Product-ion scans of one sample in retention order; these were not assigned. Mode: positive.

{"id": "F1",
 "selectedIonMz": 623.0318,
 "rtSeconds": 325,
 "data": [[125.9940,4.3],[269.9379,4.0],[287.9459,5.5],[289.9428,7.1],[290.9274,4.3],[291.9370,4.9],[329.9605,4.3],[331.9528,15.9],[333.9486,3.3],[349.9635,3.7],[351.9589,10.4],[352.9446,3.8],[353.9531,4.8],[373.9640,3.4],[393.9692,24.4],[395.9655,5.5],[413.9745,16.5],[415.9717,14.7],[455.9865,21.9],[457.9827,7.3],[475.9929,23.9],[477.9882,42.9],[478.9875,4.7],[540.0053,100.0],[541.0087,12.7],[558.0163,38.0],[559.0216,3.9],[623.0321,92.5]]}

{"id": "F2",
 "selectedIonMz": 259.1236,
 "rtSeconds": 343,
 "data": [[143.0096,5.8],[152.9887,11.0],[166.0635,21.5],[167.0727,100.0],[168.0783,8.1],[172.9953,5.2],[179.1069,6.1],[180.0861,5.5],[181.0740,22.1],[182.0828,10.1],[183.0869,6.0],[187.0077,6.2],[187.1005,5.6],[196.1384,6.1],[203.1083,5.3],[205.0975,6.3],[235.1491,6.0],[259.1229,17.2]]}

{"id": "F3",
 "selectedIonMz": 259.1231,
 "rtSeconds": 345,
 "data": [[105.0796,5.3],[129.0536,6.5],[158.0765,4.6],[163.0417,4.9],[166.0660,19.1],[167.0734,100.0],[168.0766,36.2],[168.9859,4.6],[181.0746,7.5],[182.0842,7.2],[184.1000,4.4],[199.1729,7.3],[200.2068,6.0],[203.0216,6.7],[203.1410,4.4],[215.0965,4.4],[229.0734,4.5],[235.1189,5.3]]}

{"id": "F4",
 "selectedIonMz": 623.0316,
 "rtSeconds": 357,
 "data": [[125.9932,3.4],[245.9379,4.6],[247.9336,3.3],[267.9414,3.3],[269.9370,5.0],[287.9458,4.6],[289.9425,7.2],[290.9259,4.9],[291.9390,4.7],[292.9189,3.2],[309.9482,3.5],[311.9476,3.9],[329.9573,5.2],[331.9518,15.2],[333.9479,4.1],[349.9656,4.0],[351.9597,8.9],[352.9449,3.7],[353.9569,5.6],[373.9631,5.3],[391.9712,3.5],[393.9689,28.1],[395.9671,4.9],[413.9762,16.4],[415.9708,16.0],[416.9576,3.7],[455.9875,22.7],[457.9809,7.9],[475.9941,25.4],[477.9897,42.8],[478.9885,4.8],[540.0051,100.0],[541.0103,11.6],[558.0167,37.9],[559.0175,5.2],[623.0319,87.6]]}

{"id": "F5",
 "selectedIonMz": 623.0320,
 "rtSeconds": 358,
 "data": [[269.9352,4.4],[274.9300,3.5],[287.9500,4.8],[289.9431,8.3],[290.0066,3.3],[290.9271,5.1],[291.9383,4.6],[292.9225,4.0],[309.9521,3.8],[311.9473,4.0],[329.9577,5.1],[331.9533,13.6],[333.9488,5.0],[351.9620,10.6],[353.9562,5.0],[373.9638,4.4],[391.9744,3.8],[393.9695,24.5],[395.9649,5.3],[413.9770,15.8],[415.9719,13.3],[416.9612,3.3],[455.9871,23.7],[457.9835,7.4],[475.9929,22.8],[477.9891,41.2],[478.9823,4.9],[540.0061,100.0],[541.0067,11.9],[558.0159,32.6],[559.0230,4.2],[623.0318,90.8]]}

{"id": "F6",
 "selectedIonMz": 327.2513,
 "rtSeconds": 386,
 "data": [[99.0231,5.8],[109.0984,6.5],[115.0484,5.5],[135.0474,10.4],[145.0205,6.0],[155.0105,6.4],[159.1141,5.9],[161.1019,5.3],[163.0327,12.3],[165.0981,6.1],[172.0140,6.2],[193.1728,6.1],[194.9246,6.4],[197.1568,5.9],[205.0381,7.7],[220.8847,5.3],[226.9844,5.3],[227.0174,7.9],[229.0239,5.5],[243.1284,5.6],[246.1069,6.0],[257.1490,5.8],[262.0768,5.3],[275.1417,7.3],[310.3336,5.4],[311.3078,5.6],[314.1906,6.3],[315.1839,9.0],[327.2505,100.0]]}

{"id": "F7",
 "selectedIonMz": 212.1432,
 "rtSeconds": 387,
 "data": [[103.0579,3.5],[105.0773,3.5],[106.0691,3.5],[107.0920,3.8],[112.0352,4.3],[117.0729,3.1],[120.0594,5.3],[120.0821,100.0],[121.0880,10.8],[123.0807,3.3],[135.1069,9.9],[153.0728,4.4],[167.0758,2.4],[168.0862,7.5],[168.9845,2.9],[169.0874,15.9],[170.0986,33.8],[172.0907,2.7],[192.1031,3.9],[196.1149,3.1],[197.1197,4.3],[212.1433,97.7]]}

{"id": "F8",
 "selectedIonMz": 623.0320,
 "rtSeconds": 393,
 "data": [[245.9364,3.7],[269.9356,4.4],[287.9462,5.6],[289.9426,6.8],[290.9272,4.3],[291.9409,5.6],[309.9561,4.3],[311.9469,5.3],[329.9581,3.8],[331.9535,13.5],[333.9502,3.8],[351.9594,10.9],[353.9565,3.5],[373.9624,4.8],[391.9775,3.8],[393.9698,27.1],[395.9673,6.8],[411.9812,3.9],[413.9757,13.3],[415.9710,15.5],[416.9643,3.6],[455.9879,20.3],[457.9847,6.9],[475.9919,24.0],[477.9886,44.5],[478.9898,5.7],[540.0063,100.0],[541.0099,12.7],[558.0173,32.5],[559.0185,5.5],[623.0324,92.6]]}

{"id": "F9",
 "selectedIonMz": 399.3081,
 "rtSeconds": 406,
 "data": [[97.0676,7.6],[115.9601,6.5],[123.0061,7.1],[123.1151,5.8],[135.9743,6.8],[156.0032,5.9],[170.0613,4.7],[202.1108,7.1],[203.9562,5.0],[226.9816,4.9],[228.9627,6.8],[229.1726,7.2],[240.2312,4.9],[251.1260,6.3],[256.8601,5.1],[257.1566,6.0],[277.1110,4.7],[309.9453,4.8],[313.0022,6.0],[331.9573,5.3],[338.3411,5.1],[371.9644,4.8],[374.9705,5.3],[377.0599,5.0],[379.3013,5.0],[399.3095,100.0]]}

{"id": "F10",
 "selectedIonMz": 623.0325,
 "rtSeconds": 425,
 "data": [[125.9947,4.0],[204.9751,3.5],[269.9374,4.3],[287.9462,5.2],[289.9416,8.9],[290.9278,4.6],[291.9381,6.7],[311.9494,3.9],[329.9564,4.0],[331.9529,13.8],[333.9491,5.1],[349.9637,4.1],[351.9595,8.7],[353.9529,4.4],[373.9632,6.4],[391.9752,4.5],[393.9691,25.6],[395.9660,4.3],[413.9743,16.1],[415.9716,17.5],[455.9864,22.2],[457.9812,7.4],[475.9917,28.6],[476.9972,3.9],[477.9894,46.3],[478.9879,6.2],[540.0050,100.0],[541.0090,11.2],[558.0157,36.5],[559.0204,4.5],[623.0317,94.1]]}

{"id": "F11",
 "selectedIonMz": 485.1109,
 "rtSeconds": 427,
 "data": [[193.0910,6.5],[202.0136,4.2],[215.0891,4.8],[223.0596,10.8],[225.0452,23.1],[226.0482,15.1],[227.0471,19.6],[228.0356,5.1],[257.0403,5.0],[283.0661,6.8],[285.0479,4.2],[286.9948,5.9],[299.0561,10.6],[299.1074,4.0],[301.0585,15.8],[302.0620,7.6],[303.1822,4.2],[358.0716,4.5],[485.1077,100.0]]}

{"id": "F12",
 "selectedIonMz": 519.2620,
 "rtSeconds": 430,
 "data": [[97.0735,2.3],[172.8784,2.8],[233.0757,2.4],[251.0476,8.3],[252.0475,6.0],[280.9807,2.5],[307.1082,12.4],[308.1100,3.8],[343.3222,2.2],[363.1557,5.4],[364.1666,2.6],[420.2179,2.0],[433.2811,2.0],[475.2238,1.9],[519.2600,100.0]]}

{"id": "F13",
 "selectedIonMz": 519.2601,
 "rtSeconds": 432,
 "data": [[157.0048,4.9],[169.0582,4.9],[183.1028,5.3],[221.2350,4.9],[251.0398,5.7],[273.2572,4.4],[277.1736,5.5],[295.1880,4.2],[307.0975,10.2],[308.1000,4.3],[363.1730,11.7],[364.1880,4.2],[419.2209,4.3],[519.2587,100.0]]}

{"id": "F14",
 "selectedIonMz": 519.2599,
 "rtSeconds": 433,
 "data": [[137.0884,5.6],[151.0735,6.4],[186.9508,5.0],[195.0985,5.4],[205.1257,5.8],[215.1443,6.4],[251.0508,7.3],[252.0448,8.2],[257.1520,4.8],[264.0641,5.1],[275.1678,5.7],[307.1096,15.0],[339.1739,5.8],[363.1884,6.3],[399.1711,5.9],[429.2322,5.1],[458.3372,4.9],[473.3392,5.9],[501.3642,5.7],[517.3811,7.5],[519.2596,100.0]]}

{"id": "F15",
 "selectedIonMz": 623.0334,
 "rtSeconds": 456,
 "data": [[204.9742,3.6],[247.9318,4.3],[269.9359,3.8],[287.9479,4.4],[289.9411,9.2],[290.9284,4.0],[291.9388,4.7],[309.9508,3.6],[311.9462,4.1],[331.9510,13.3],[333.9477,3.8],[351.9606,8.6],[352.9478,3.5],[353.9515,7.0],[373.9685,4.8],[393.9685,19.8],[395.9668,4.4],[413.9751,14.8],[415.9720,14.5],[455.9861,18.6],[457.9826,5.5],[475.9929,29.1],[477.9878,39.7],[540.0053,99.3],[541.0098,11.8],[558.0153,39.8],[559.0255,4.3],[623.0311,100.0]]}

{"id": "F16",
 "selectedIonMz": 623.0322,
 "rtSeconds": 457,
 "data": [[125.9932,3.5],[247.9301,3.2],[269.9365,3.8],[287.9468,3.6],[289.9420,9.1],[290.9262,5.3],[291.9404,3.5],[311.9444,3.4],[329.9594,3.7],[331.9548,13.2],[351.9564,10.1],[373.9651,4.7],[393.9695,23.3],[395.9616,4.8],[413.9773,17.1],[415.9721,16.5],[455.9850,21.0],[457.9828,6.6],[475.9927,26.8],[477.9894,35.4],[478.9872,4.0],[540.0058,100.0],[541.0081,11.6],[558.0174,33.2],[559.0201,3.7],[602.0213,3.3],[623.0319,94.1]]}

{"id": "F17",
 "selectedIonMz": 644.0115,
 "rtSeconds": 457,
 "data": [[121.0152,7.9],[124.0869,3.9],[135.9739,6.6],[137.0091,6.9],[139.0300,3.9],[153.0085,8.9],[154.0019,4.4],[155.0210,21.5],[157.0029,6.9],[171.0134,100.0],[172.0196,10.1],[173.0125,5.3],[231.0972,3.8],[235.2518,5.2],[255.1222,7.3],[256.1299,3.8],[270.0008,3.8],[283.2676,4.8],[315.1187,4.0],[388.2766,4.0],[391.2494,4.9],[391.2958,17.8],[392.3172,5.6],[473.8707,4.5],[565.0041,3.9]]}

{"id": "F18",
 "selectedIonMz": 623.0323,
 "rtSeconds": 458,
 "data": [[204.9759,4.5],[245.9380,4.6],[247.9324,4.5],[248.9803,3.5],[269.9377,4.2],[274.9342,3.5],[287.9464,4.9],[289.9445,5.4],[290.9294,4.8],[291.9388,3.9],[309.9516,4.1],[311.9491,5.0],[329.9572,4.1],[331.9527,13.7],[333.9458,4.9],[349.9665,3.9],[351.9590,10.9],[352.9466,3.8],[353.9550,5.8],[373.9647,6.7],[391.9740,3.9],[393.9691,25.8],[395.9687,5.8],[411.9817,4.3],[413.9764,15.6],[415.9736,16.6],[455.9870,22.3],[457.9826,7.9],[475.9924,24.5],[477.9899,41.8],[478.9914,4.5],[540.0063,100.0],[541.0082,10.8],[558.0176,31.5],[559.0270,3.8],[623.0322,80.4]]}

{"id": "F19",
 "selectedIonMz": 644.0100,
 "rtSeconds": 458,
 "data": [[104.9571,4.5],[121.0194,5.8],[153.0055,7.3],[154.0051,5.0],[155.0208,16.4],[162.9224,6.2],[170.9664,4.4],[171.0153,100.0],[172.0188,12.7],[173.0141,8.4],[177.1316,5.2],[180.0594,6.4],[227.1060,4.9],[235.0904,4.8],[249.1073,4.8],[277.2205,4.8],[280.1553,4.5],[289.1008,6.5],[310.1640,6.4],[330.9510,4.2],[332.0675,4.4],[387.2402,5.2],[391.3071,28.0],[392.3015,7.6],[403.1302,4.6],[403.3260,4.5],[408.3134,5.0],[417.2209,5.2],[425.2149,4.8],[474.2734,4.5],[603.0323,4.8],[644.0069,8.7]]}

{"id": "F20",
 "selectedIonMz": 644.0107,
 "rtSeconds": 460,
 "data": [[121.0145,7.4],[123.0067,4.5],[137.0096,11.1],[153.0033,8.0],[155.0192,25.6],[157.0007,4.6],[157.0267,7.1],[171.0159,100.0],[172.0160,12.3],[172.9746,4.1],[173.0128,14.1],[196.9472,4.4],[203.0165,4.1],[209.0410,4.1],[211.0294,4.6],[251.1001,4.2],[283.2711,4.5],[327.1410,4.3],[329.0913,4.3],[351.7255,4.3],[363.2190,5.5],[391.3058,30.5],[392.3114,9.1],[440.9930,4.4],[478.2104,4.7],[531.1268,5.2],[627.2950,4.9]]}

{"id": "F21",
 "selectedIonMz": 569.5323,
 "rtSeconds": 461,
 "data": [[95.0896,2.5],[97.1031,2.3],[113.0735,2.7],[117.0422,9.6],[117.0751,4.2],[118.0781,3.1],[131.0910,11.1],[135.0468,4.0],[135.0869,3.2],[136.0500,2.3],[163.1232,2.3],[177.1328,2.7],[183.1431,2.1],[198.9866,2.3],[207.2099,4.3],[215.0633,2.2],[217.2027,2.4],[245.2312,2.5],[248.0722,2.4],[283.2624,2.5],[297.1255,2.7],[299.2431,3.4],[300.2448,2.2],[312.3197,2.3],[313.2869,2.8],[317.2503,23.0],[318.2513,4.4],[319.2587,3.4],[331.2112,3.6],[331.2956,5.3],[387.2539,4.8],[405.2697,4.8],[501.1812,2.3],[553.4968,2.5],[554.5046,3.0],[569.5321,100.0]]}

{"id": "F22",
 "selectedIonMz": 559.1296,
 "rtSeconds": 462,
 "data": [[97.0355,2.6],[109.0691,2.0],[121.1070,1.9],[155.0374,1.9],[194.9488,2.5],[223.0631,10.8],[224.0627,9.6],[225.0410,14.4],[226.0403,3.3],[227.0379,12.2],[237.8775,2.1],[266.1085,2.7],[269.9988,2.8],[271.7899,2.0],[283.0475,3.0],[284.0455,3.2],[285.0135,3.6],[286.0090,4.0],[287.0059,6.6],[297.7091,2.0],[299.0522,4.0],[300.0623,4.6],[301.0572,8.2],[302.0660,1.8],[303.0214,2.0],[303.0865,1.9],[331.2129,1.8],[355.0679,3.3],[357.0716,6.2],[358.0691,8.0],[359.0599,2.2],[372.1058,2.0],[373.0897,3.2],[375.0842,2.5],[447.2098,2.2],[559.1293,100.0]]}

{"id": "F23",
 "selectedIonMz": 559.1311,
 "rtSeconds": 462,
 "data": [[149.0422,2.4],[167.0579,2.8],[219.0505,2.6],[223.0360,2.2],[223.0671,4.9],[224.0616,7.4],[225.0440,14.2],[226.0419,7.5],[227.0397,11.9],[228.0481,2.8],[229.0388,2.0],[237.1087,3.2],[246.9984,2.3],[267.0016,2.3],[283.0397,2.2],[284.0342,3.4],[285.0089,9.1],[286.0090,2.6],[287.0068,6.0],[288.0074,2.6],[289.0050,4.1],[299.0642,3.9],[300.0600,10.2],[301.0579,14.2],[302.0554,5.2],[303.0617,3.2],[304.0182,2.2],[355.0714,3.3],[356.0754,3.4],[357.0626,5.8],[358.0677,4.1],[359.0681,2.3],[375.0811,3.4],[415.0433,2.4],[438.6907,2.0],[559.1299,100.0]]}

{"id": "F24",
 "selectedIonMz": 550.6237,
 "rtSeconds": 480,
 "data": [[97.1052,7.0],[100.0709,4.5],[109.1041,5.5],[151.1136,5.7],[175.0198,4.6],[202.0978,4.4],[206.0095,4.7],[211.1965,4.2],[235.1331,5.2],[239.0804,5.4],[239.2344,10.9],[268.2996,8.9],[274.2683,4.2],[279.1288,4.2],[292.0616,4.6],[298.3390,12.5],[305.1476,4.4],[331.1978,4.8],[381.3047,4.4],[408.2097,6.7],[517.3726,5.9],[550.6232,100.0]]}

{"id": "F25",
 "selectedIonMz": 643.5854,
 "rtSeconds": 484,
 "data": [[97.0687,2.9],[121.0174,5.1],[121.9999,2.4],[123.0118,2.8],[137.0097,6.5],[151.0191,2.1],[151.1083,2.6],[153.0045,15.0],[154.0072,2.7],[155.0196,29.6],[157.0206,5.1],[158.9935,3.2],[171.0141,100.0],[172.0152,13.1],[173.0208,9.6],[184.8891,2.0],[189.0256,5.1],[195.0328,2.8],[233.1702,2.0],[237.1067,3.0],[281.1364,2.0],[293.1200,2.1],[309.1920,2.3],[373.2892,4.5],[390.0406,3.1],[391.2991,19.1],[392.3037,9.4],[393.3020,5.2],[407.2881,2.0],[411.2015,2.5],[460.8504,2.8],[560.8674,2.3]]}

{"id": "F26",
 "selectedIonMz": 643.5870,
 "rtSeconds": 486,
 "data": [[121.0168,5.3],[124.0427,2.6],[137.0113,14.8],[139.0220,3.6],[151.1503,2.8],[153.0026,8.6],[154.9820,2.7],[155.0203,28.5],[156.0158,2.9],[168.1214,4.2],[171.0146,100.0],[172.0186,2.6],[173.0080,4.3],[175.0577,2.8],[178.0403,2.6],[180.1153,2.9],[189.0224,2.6],[193.0735,2.8],[221.1133,3.5],[235.1334,2.6],[295.1128,2.9],[312.3345,2.6],[375.1836,3.0],[379.0277,3.3],[389.2928,4.6],[391.2999,31.5],[392.3115,11.4],[393.3079,7.5],[407.3147,2.6],[419.2097,2.9],[560.8713,2.9],[591.4046,2.6]]}

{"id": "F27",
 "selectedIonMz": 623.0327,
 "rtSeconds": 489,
 "data": [[125.9950,4.3],[171.0136,4.1],[245.9389,3.8],[269.9408,4.4],[274.9348,3.6],[289.9430,5.7],[290.9294,3.8],[291.9394,5.3],[329.9597,4.4],[331.9550,13.7],[333.9510,4.0],[351.9602,5.6],[352.9545,3.4],[353.9559,5.1],[373.9669,4.5],[393.9714,21.1],[395.9660,6.0],[413.9755,13.4],[415.9728,16.1],[455.9897,20.0],[457.9818,9.1],[475.9940,25.8],[477.9888,41.8],[478.9911,4.7],[540.0070,100.0],[541.0090,9.5],[558.0176,36.5],[559.0186,4.4],[623.0327,97.2]]}

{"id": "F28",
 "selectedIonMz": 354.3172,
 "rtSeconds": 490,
 "data": [[95.0143,14.0],[97.0461,28.2],[98.1111,7.0],[99.0664,27.3],[100.1178,7.8],[103.0598,14.6],[107.0497,8.8],[111.1170,10.1],[113.0874,9.9],[115.0523,10.9],[117.0755,100.0],[118.0756,17.0],[121.0732,7.4],[123.1147,9.7],[127.0966,6.2],[131.0907,48.9],[132.0865,6.9],[135.0677,6.2],[135.0846,39.1],[140.0895,9.6],[141.1097,10.0],[145.1062,21.0],[147.0855,32.2],[149.0627,9.0],[150.1029,6.9],[161.0993,7.4],[167.1285,7.1],[177.1429,7.6],[211.1793,11.0],[240.2344,6.4],[271.2474,6.5],[285.2598,6.4],[289.2561,9.4],[295.2766,6.5],[313.2887,6.6],[315.2924,7.0]]}

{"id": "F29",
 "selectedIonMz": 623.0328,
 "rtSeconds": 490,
 "data": [[247.9312,3.5],[269.9376,4.3],[287.9494,4.9],[289.9447,6.4],[290.9257,3.4],[291.9391,4.6],[311.9461,3.1],[329.9575,5.9],[331.9529,10.2],[333.9483,4.6],[349.9634,4.3],[351.9629,11.5],[352.9460,4.3],[353.9553,3.9],[373.9635,4.1],[391.9747,3.4],[393.9696,21.6],[395.9644,5.7],[413.9747,11.5],[415.9704,11.5],[455.9875,20.2],[457.9824,6.7],[475.9912,21.8],[477.9897,39.2],[478.9859,4.3],[540.0061,100.0],[541.0096,9.9],[558.0159,30.7],[559.0201,3.6],[623.0326,86.4]]}

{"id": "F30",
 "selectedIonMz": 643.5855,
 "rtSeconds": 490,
 "data": [[115.0962,2.0],[121.0160,3.2],[125.0470,2.6],[137.0115,3.0],[139.0036,2.7],[139.0222,2.3],[153.0044,13.6],[155.0211,14.0],[156.9983,7.8],[171.0156,100.0],[172.0118,8.0],[172.1390,2.1],[173.0107,6.1],[173.9912,2.3],[180.0196,2.0],[193.0828,2.9],[194.0262,2.8],[197.0836,2.2],[221.1085,2.8],[265.1029,2.7],[277.2466,2.6],[283.0950,2.1],[295.1197,2.1],[311.0758,2.4],[358.2711,2.6],[373.2981,2.9],[391.3058,15.6],[392.3177,9.6],[399.2075,2.4],[437.2721,2.1],[643.5919,7.4]]}

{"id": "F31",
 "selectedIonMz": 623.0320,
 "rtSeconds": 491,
 "data": [[171.0164,5.4],[245.9369,3.7],[247.9325,3.4],[269.9380,3.4],[274.9318,4.0],[287.9468,6.0],[289.9435,9.6],[290.9278,4.6],[291.9367,3.2],[311.9456,4.0],[329.9586,4.2],[331.9508,14.0],[333.9476,4.8],[351.9590,11.8],[352.9414,3.9],[353.9550,4.6],[371.9695,3.2],[373.9626,3.8],[393.9696,29.8],[395.9661,4.3],[413.9775,16.7],[414.9640,3.3],[415.9713,16.5],[416.9633,3.2],[455.9849,23.1],[457.9840,6.5],[475.9909,27.8],[477.9875,43.8],[478.9911,4.7],[539.9286,3.7],[540.0056,100.0],[541.0069,13.3],[558.0161,30.7],[559.0184,4.6],[623.0320,81.3]]}

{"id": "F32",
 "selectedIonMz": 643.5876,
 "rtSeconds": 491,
 "data": [[99.0175,2.6],[121.0163,5.8],[137.0114,11.6],[153.0059,12.7],[155.0203,22.9],[156.0043,3.2],[171.0154,100.0],[172.0145,9.3],[173.0120,7.1],[175.0698,2.7],[177.0942,2.9],[193.0806,2.7],[242.8522,2.4],[307.1521,2.0],[333.2035,2.4],[373.2823,2.7],[391.3065,26.8],[392.3009,8.3],[393.3004,3.0],[611.3503,2.2],[643.5806,3.9]]}

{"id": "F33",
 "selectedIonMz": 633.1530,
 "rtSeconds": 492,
 "data": [[119.0921,3.0],[147.0571,3.5],[155.0107,3.7],[168.0553,6.6],[209.0916,3.3],[219.1022,5.3],[223.0638,17.2],[225.0572,10.7],[226.0518,4.5],[227.0383,3.0],[255.1319,3.0],[266.9888,3.0],[282.0471,3.1],[285.0078,10.7],[286.0087,12.7],[287.0171,5.5],[299.0614,5.6],[300.0609,6.0],[301.0588,16.0],[303.0189,11.5],[304.0219,3.6],[307.1574,5.3],[346.9900,3.1],[355.0675,8.5],[356.0673,6.4],[357.0643,19.1],[358.0688,7.9],[359.6646,3.7],[360.0264,7.4],[361.0325,8.2],[363.0258,5.2],[372.0966,2.9],[373.1085,3.0],[379.1778,2.9],[431.0931,3.0],[633.1548,100.0]]}

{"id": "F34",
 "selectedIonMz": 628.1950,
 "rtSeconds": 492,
 "data": [[155.0217,5.1],[167.0545,22.7],[171.0164,18.8],[172.0158,7.7],[173.0140,4.1],[223.0635,76.9],[224.0662,10.1],[225.0423,71.6],[226.0419,7.0],[227.0413,4.2],[239.0922,4.1],[267.9938,4.1],[268.9853,4.5],[281.0549,11.4],[285.0078,52.3],[286.0103,11.5],[287.0066,16.2],[299.0607,66.9],[300.0608,14.8],[301.0584,5.4],[303.0209,11.7],[305.0131,3.8],[341.0124,5.2],[342.9916,3.8],[355.0692,100.0],[356.0685,40.3],[357.0635,27.5],[358.0695,6.5],[359.0290,34.4],[360.0300,9.7],[361.0292,10.0],[371.1045,14.5],[372.0978,4.8],[373.0806,15.3],[374.0717,4.8],[429.0916,5.4]]}

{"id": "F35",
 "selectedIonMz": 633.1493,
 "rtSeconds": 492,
 "data": [[203.1857,2.3],[223.0636,11.5],[224.0654,6.2],[225.0545,10.0],[226.0425,5.2],[227.0235,4.8],[228.0383,3.4],[268.9857,3.5],[285.0054,11.1],[286.0096,7.1],[287.0116,7.9],[288.0086,2.3],[295.1541,3.2],[299.0591,13.6],[300.0621,10.7],[301.0538,14.1],[302.0692,2.4],[303.0108,3.7],[303.0529,2.2],[304.0183,2.7],[305.0184,2.1],[307.0154,2.7],[329.2392,2.7],[344.9974,2.5],[355.0665,8.2],[356.0693,16.0],[357.0684,20.7],[358.0696,9.5],[359.0173,3.6],[359.0632,5.9],[360.0216,4.5],[361.0224,6.3],[373.0994,4.9],[431.0946,2.5],[631.4935,2.4],[633.1502,100.0]]}

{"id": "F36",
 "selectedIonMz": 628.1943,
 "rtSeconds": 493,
 "data": [[149.0475,6.7],[153.0058,5.2],[155.0243,4.9],[167.0554,18.0],[171.0155,18.4],[172.0139,4.8],[207.0359,5.0],[223.0639,69.3],[224.0639,5.4],[225.0447,45.3],[226.0445,12.2],[227.0349,8.0],[266.9995,5.2],[268.9780,4.4],[281.0521,11.3],[285.0090,61.8],[286.0107,16.8],[287.0058,8.4],[297.0842,7.5],[299.0596,85.0],[300.0610,22.7],[301.0572,19.9],[303.0155,15.8],[341.0152,7.5],[342.9931,5.3],[355.0681,100.0],[356.0695,40.6],[357.0669,20.8],[358.0702,8.2],[359.0290,41.4],[360.0267,11.4],[361.0254,7.5],[371.1012,12.5],[372.0988,4.5],[373.0754,16.7],[429.0840,4.7]]}

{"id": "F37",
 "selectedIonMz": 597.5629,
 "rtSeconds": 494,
 "data": [[97.0248,3.3],[114.0561,3.4],[116.0831,4.6],[117.0436,7.4],[122.0332,3.2],[131.0888,20.8],[135.0828,5.9],[147.0885,3.3],[148.0876,3.8],[149.1079,3.1],[153.0896,3.7],[167.0407,3.2],[193.0880,4.3],[209.0780,3.4],[253.1017,3.9],[273.1129,4.6],[283.1278,3.3],[283.2536,3.4],[285.0990,3.6],[289.2093,3.3],[293.2628,5.6],[299.3017,4.5],[310.3258,3.5],[312.3244,10.9],[313.2861,8.6],[331.2957,12.9],[345.2862,17.5],[357.0747,4.7],[366.2560,3.5],[390.1951,3.6],[421.3181,3.3],[579.5297,3.4],[581.5224,3.7],[582.5361,3.3],[595.3774,3.9],[597.5640,100.0]]}

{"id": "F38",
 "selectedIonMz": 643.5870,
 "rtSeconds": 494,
 "data": [[121.0154,9.4],[123.0449,2.7],[123.0826,2.0],[137.0117,3.2],[139.0279,5.0],[143.0708,2.0],[151.1096,2.1],[152.9996,4.7],[155.0211,17.8],[156.0190,2.5],[156.9956,6.9],[165.0535,2.3],[165.0893,2.1],[171.0146,100.0],[172.0121,12.2],[173.0102,3.9],[176.0646,2.0],[193.0105,2.6],[209.0561,3.4],[209.0814,2.3],[237.1152,2.2],[253.1134,2.1],[276.8733,2.2],[308.1731,2.1],[373.2882,3.0],[381.3028,2.6],[387.1892,2.8],[391.3062,35.8],[392.3093,18.3],[393.2969,4.0],[393.3329,2.3],[394.3069,2.7],[505.3889,2.1],[599.4937,2.1]]}

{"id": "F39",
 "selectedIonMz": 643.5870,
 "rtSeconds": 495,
 "data": [[121.0121,3.3],[137.0118,8.2],[153.0037,7.9],[154.9923,3.0],[155.0198,30.6],[156.9966,3.6],[157.0225,2.5],[171.0156,100.0],[172.0178,14.7],[173.0128,4.6],[194.0362,4.3],[201.1321,2.2],[391.3041,17.4],[392.3049,7.3],[393.2955,2.4]]}

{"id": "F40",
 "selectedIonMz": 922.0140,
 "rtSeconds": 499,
 "data": [[123.0471,4.2],[149.0283,3.9],[165.0533,3.6],[165.1125,4.1],[190.9015,6.3],[198.9771,12.9],[209.0811,7.9],[213.1337,3.5],[260.1819,3.3],[267.1903,3.7],[277.1417,3.9],[281.9567,4.4],[283.1087,3.6],[284.8111,3.9],[305.1528,3.4],[313.1246,3.4],[319.9236,3.9],[348.1516,3.8],[427.3221,3.7],[437.2581,3.4],[448.0993,4.4],[475.1924,7.1],[545.4235,3.6],[565.5352,3.3],[616.4458,3.3],[644.5103,3.7],[781.4982,10.9],[782.4579,3.6],[922.0168,100.0]]}

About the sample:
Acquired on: maXis
This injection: run type: blank
Dataset: Morphotypes of Bacillus subtilis EA-CB0015
